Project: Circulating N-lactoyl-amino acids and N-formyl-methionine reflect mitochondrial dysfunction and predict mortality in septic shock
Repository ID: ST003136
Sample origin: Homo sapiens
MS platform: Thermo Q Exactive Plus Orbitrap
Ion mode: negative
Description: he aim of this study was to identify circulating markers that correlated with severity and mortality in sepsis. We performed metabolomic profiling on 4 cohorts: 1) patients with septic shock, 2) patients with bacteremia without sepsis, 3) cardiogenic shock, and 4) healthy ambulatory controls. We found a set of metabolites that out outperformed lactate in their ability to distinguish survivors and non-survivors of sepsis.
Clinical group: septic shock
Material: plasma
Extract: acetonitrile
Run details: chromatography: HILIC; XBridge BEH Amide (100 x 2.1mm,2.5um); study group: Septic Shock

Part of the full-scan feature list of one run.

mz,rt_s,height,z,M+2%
202.032,199,1.0e5,-,-
195.103,199,9.7e4,-,-
283.109,199,8.9e4,-,-
184.005,199,8.8e4,-,-
172.098,199,7.2e4,-,-
342.078,199,7.0e4,-,-
161.842,199,6.9e4,-,-
186.002,199,6.8e4,-,-
221.053,199,6.5e4,-,-
245.025,199,5.6e4,-,-
315.042,201,3.6e5,1,-
509.276,201,2.7e5,1,-
166.835,201,2.5e5,-,-
132.868,201,2.4e5,-,-
276.978,201,2.3e5,-,-
222.968,201,1.7e5,-,-
277.090,201,1.3e5,-,-
234.931,201,1.2e5,-,-
134.037,201,1.2e5,-,-
119.050,201,8.9e4,-,-
381.119,201,7.9e4,-,-
186.077,201,7.7e4,-,-
184.038,201,5.7e4,-,-
159.845,201,5.6e4,-,-
118.970,201,3.9e4,-,-
208.935,202,6.3e5,-,-
330.919,202,6.0e5,1,36
252.942,202,5.5e5,-,-
346.093,202,3.0e5,-,-
210.932,202,2.4e5,-,-
312.909,202,2.4e5,1,52
254.939,202,1.9e5,-,-
329.923,202,1.3e5,-,-
253.942,202,1.2e5,-,-
251.945,202,1.2e5,-,-
367.055,202,8.0e4,-,-
209.934,202,7.1e4,-,-
401.146,202,6.2e4,-,-
250.982,202,5.8e4,-,-
737.788,202,5.4e4,-,-
276.055,203,2.7e5,1,-
310.116,203,2.1e5,-,-
348.089,203,1.1e5,-,-
257.925,203,6.6e4,-,-
286.912,203,5.4e4,-,-
222.991,203,4.2e4,-,-
70.265,203,3.6e4,-,-
245.078,204,7.2e5,1,-
258.921,204,2.5e5,-,-
385.029,204,1.1e5,-,-
282.052,204,8.9e4,-,-
305.099,204,8.9e4,-,-
185.022,205,8.1e5,1,35
500.162,205,6.5e4,-,-
172.958,205,6.1e4,-,-
464.185,205,5.6e4,-,-
502.159,205,4.5e4,-,-
158.034,205,4.2e4,-,-
253.019,207,2.0e5,-,-
367.104,207,1.0e5,-,-
195.011,207,6.5e4,-,-
252.023,207,4.7e4,-,-
114.031,208,2.2e5,-,-
193.013,208,1.8e5,-,-
137.036,208,1.4e5,-,-
97.005,208,1.2e5,-,-
248.024,209,8.4e5,1,4
293.055,209,2.5e5,1,31
343.149,209,2.5e5,2,-
257.078,209,1.8e5,-,-
276.932,209,1.0e5,-,-
600.214,209,4.0e4,-,-
149.046,209,3.3e4,-,-
124.052,209,2.9e4,-,-
380.906,209,2.9e4,-,-
292.071,210,3.1e5,1,32
295.609,210,9.6e4,-,-
256.094,210,4.9e4,-,-
259.921,210,4.5e4,-,-
599.321,212,1.3e5,-,-
358.137,212,6.1e4,-,-
621.306,212,6.0e4,-,-
619.289,213,3.1e5,1,-
597.305,213,8.1e4,-,-
151.040,213,7.5e4,-,-
232.925,213,4.3e4,-,-
318.989,213,3.7e4,-,-
198.954,214,9.6e5,-,-
215.015,214,9.3e5,1,35
526.248,214,6.6e5,1,-
162.839,214,6.0e5,-,-
160.842,214,6.0e5,-,-
368.118,214,3.5e5,1,-
197.808,214,3.4e5,-,-
195.811,214,2.6e5,-,-
197.958,214,2.3e5,-,-
595.289,214,2.0e5,1,-
164.836,214,1.3e5,-,-
332.077,214,1.2e5,-,-
581.241,214,9.7e4,-,-
239.060,214,5.0e4,-,-
529.193,214,4.8e4,-,-
694.667,214,4.4e4,-,-
158.847,214,3.9e4,-,-
296.100,214,3.8e4,-,-
334.074,214,3.0e4,-,-
222.092,215,5.1e5,2,-
199.954,215,1.1e5,-,-
445.191,215,1.1e5,-,-
278.055,215,7.7e4,-,-
200.951,215,7.4e4,-,-
689.322,215,4.3e4,-,-
91.967,215,4.1e4,-,-
498.325,215,3.9e4,-,-
180.053,216,3.2e5,-,-
326.107,216,1.2e5,-,-
673.326,216,4.5e4,-,-
354.148,216,3.3e4,-,-
120.977,216,2.9e4,-,-
293.066,218,7.5e5,-,-
739.803,218,6.2e5,1,33
268.065,218,1.9e5,-,-
279.112,218,7.5e4,-,-
297.614,218,7.4e4,-,-
335.152,218,5.6e4,-,-
257.089,218,5.5e4,-,-
141.031,218,4.8e4,-,-
103.015,218,3.6e4,-,-
125.047,218,3.1e4,-,-
269.249,218,2.9e4,-,-
296.617,219,9.4e5,2,-
139.985,219,8.5e5,-,-
264.626,219,4.5e5,2,-
295.063,219,2.4e5,-,-
252.088,219,2.3e5,-,-
530.119,219,2.1e5,-,-
335.649,219,2.1e5,-,-
550.246,219,1.8e5,-,-
229.081,219,1.7e5,-,-
281.617,219,1.3e5,-,-
335.135,219,1.1e5,-,-
594.242,219,1.0e5,-,-
350.088,219,1.0e5,-,-
463.234,219,7.3e4,-,-
476.183,219,6.4e4,-,-
288.779,219,6.4e4,-,-
355.984,219,5.8e4,-,-
838.671,219,5.3e4,-,-
248.980,219,4.5e4,-,-
301.983,219,4.2e4,-,-
837.007,219,4.0e4,-,-
462.989,219,4.0e4,-,-
195.976,220,2.4e5,-,-
193.979,220,2.0e5,-,-
125.946,220,1.4e5,-,-
307.130,220,1.3e5,-,-
287.105,220,1.1e5,-,-
363.166,220,1.0e5,1,-
335.102,220,9.0e4,-,-
838.005,220,7.8e4,-,-
108.920,220,7.4e4,-,-
134.013,220,6.5e4,-,-
138.020,220,5.2e4,-,-
242.961,220,5.0e4,-,-
244.041,220,4.8e4,-,-
944.012,220,3.8e4,-,-
185.118,220,3.4e4,-,-
126.020,220,3.1e4,-,-
258.976,220,2.9e4,-,-
70.946,221,8.2e5,-,-
360.152,221,7.5e5,2,-
299.080,221,6.7e5,-,-
140.976,221,4.8e5,1,97
87.973,221,3.9e5,-,-
271.626,221,3.3e5,2,-
89.970,221,2.6e5,-,-
301.078,221,2.4e5,-,-
264.101,221,2.1e5,-,-
74.940,221,2.0e5,-,-
127.051,221,1.8e5,-,-
144.970,221,1.8e5,-,-
127.015,221,1.7e5,-,-
197.973,221,1.3e5,-,-
322.126,221,8.6e4,-,-
197.068,221,7.5e4,-,-
291.210,221,7.5e4,-,-
138.056,221,6.6e4,-,-
126.056,221,5.9e4,-,-
330.481,221,5.2e4,-,-
138.988,221,5.0e4,-,-
172.098,221,4.4e4,-,-
166.018,222,9.6e5,-,-
72.943,222,9.0e5,-,-
101.024,222,8.6e5,-,-
128.035,222,8.4e5,-,-
196.029,222,7.7e5,1,-
112.999,222,6.5e5,-,-
283.082,222,5.8e5,-,-
257.176,222,5.7e5,-,-
112.986,222,5.7e5,-,-
